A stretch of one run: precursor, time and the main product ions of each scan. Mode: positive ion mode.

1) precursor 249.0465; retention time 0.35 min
++++ (above 70% of base peak): 147.014, 129.003 | +++ (30-70%): 249.045, 189.024, 173.029, 155.019, 143.019 | ++ (10-30%): 177.024, 171.014, 161.029, 159.014, 131.019, 119.019, 101.008 | + (below 10%): 221.051, 185.029, 149.012, 98.975

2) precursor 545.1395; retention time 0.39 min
++++ (above 70% of base peak): 265.059 | +++ (30-70%): 365.075, 217.002 | ++ (10-30%): 347.064, 337.044, 307.070, 283.070, 247.048, 237.028, 235.013, 219.017, 193.001, 174.991, 98.975 | + (below 10%): 201.006, 170.996, 158.996, 156.980

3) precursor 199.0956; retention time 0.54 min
++++ (above 70% of base peak): 199.094, 181.085, 139.075, 135.080 | +++ (30-70%): 163.075, 153.091, 111.080, 97.065, 95.049, 93.070 | ++ (10-30%): 153.054, 140.047, 121.065, 109.065, 107.085, 99.044, 79.054 | + (below 10%): 81.070

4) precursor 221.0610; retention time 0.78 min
++++ (above 70% of base peak): 221.059 | +++ (30-70%): 186.090 | ++ (10-30%): 185.082 | + (below 10%): 203.071, 179.107, 175.112, 175.076, 163.075, 161.096, 161.060, 147.081, 147.044, 135.080, 133.102, 109.065, 108.068, 105.070, 91.054

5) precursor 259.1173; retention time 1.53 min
++++ (above 70% of base peak): 139.075 | +++ (30-70%): 259.116 | ++ (10-30%): 167.070, 129.055, 121.065, 111.080, 93.070 | + (below 10%): 241.105, 184.944, 157.841, 157.086, 139.040, 135.080, 125.060, 97.065, 91.055, 83.086, 79.054

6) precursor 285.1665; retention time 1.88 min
++++ (above 70% of base peak): 285.167 | ++ (10-30%): 253.086, 225.091 | + (below 10%): 270.089, 267.157, 267.123, 239.059, 221.060, 210.067, 193.065, 165.091, 165.070, 161.096, 161.060, 146.036, 137.060, 95.049, 89.059

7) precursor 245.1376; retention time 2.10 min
++++ (above 70% of base peak): 209.117, 167.107 | +++ (30-70%): 245.137, 179.107, 163.112, 101.060, 81.070 | ++ (10-30%): 197.117, 191.106, 151.112, 149.096, 139.075, 137.096, 129.054, 121.101, 111.080, 107.085, 86.096

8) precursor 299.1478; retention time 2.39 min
++++ (above 70% of base peak): 299.147 | ++ (10-30%): 281.137 | + (below 10%): 243.054, 207.149, 199.064, 181.050, 161.096, 153.054, 135.080, 133.101, 125.059, 123.080, 119.086, 109.065, 99.044, 97.065, 95.049, 91.054

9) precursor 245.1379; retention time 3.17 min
++++ (above 70% of base peak): 143.070 | +++ (30-70%): 245.137, 125.096, 125.060, 97.065 | ++ (10-30%): 227.126, 189.112, 171.100, 163.111, 161.080, 139.112, 121.101, 115.075, 107.086, 107.049, 97.101, 81.070, 79.054

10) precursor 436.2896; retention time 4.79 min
++++ (above 70% of base peak): 203.129, 135.080, 125.096 | +++ (30-70%): 401.253, 299.342, 273.171, 217.144, 189.112, 123.080, 119.086, 111.080, 107.085, 97.101, 83.086, 81.070 | ++ (10-30%): 418.268, 317.685, 297.819

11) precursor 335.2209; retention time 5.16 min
++++ (above 70% of base peak): 335.219, 193.122, 147.117 | ++ (10-30%): 317.211, 289.180, 271.205, 165.127, 149.096, 127.075, 125.096, 121.101, 119.085, 107.086, 105.070, 99.080, 95.086, 93.070, 81.070

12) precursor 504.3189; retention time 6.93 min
++++ (above 70% of base peak): 375.171 | +++ (30-70%): 319.109 | ++ (10-30%): 487.297, 431.233, 263.046 | + (below 10%): 386.007, 121.018, 109.101, 96.053, 95.086, 81.070

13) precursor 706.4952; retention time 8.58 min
++++ (above 70% of base peak): 495.264, 439.202 | +++ (30-70%): 607.391, 551.329, 383.140 | ++ (10-30%): 663.451, 327.079 | + (below 10%): 451.375, 137.164

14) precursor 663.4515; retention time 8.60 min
++++ (above 70% of base peak): 495.265 | +++ (30-70%): 439.203, 383.140 | ++ (10-30%): 607.391, 551.328, 327.078 | + (below 10%): 663.454

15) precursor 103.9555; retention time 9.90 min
++++ (above 70% of base peak): 97.008 | +++ (30-70%): 103.956 | ++ (10-30%): 99.003, 78.997

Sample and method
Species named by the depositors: Homo sapiens
MS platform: Q Exactive
Preparation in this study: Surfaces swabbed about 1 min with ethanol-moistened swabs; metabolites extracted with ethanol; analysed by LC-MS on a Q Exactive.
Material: surface swab
Setting: house
Extract: ethanol
Dataset: Homechem LCMS data
MassIVE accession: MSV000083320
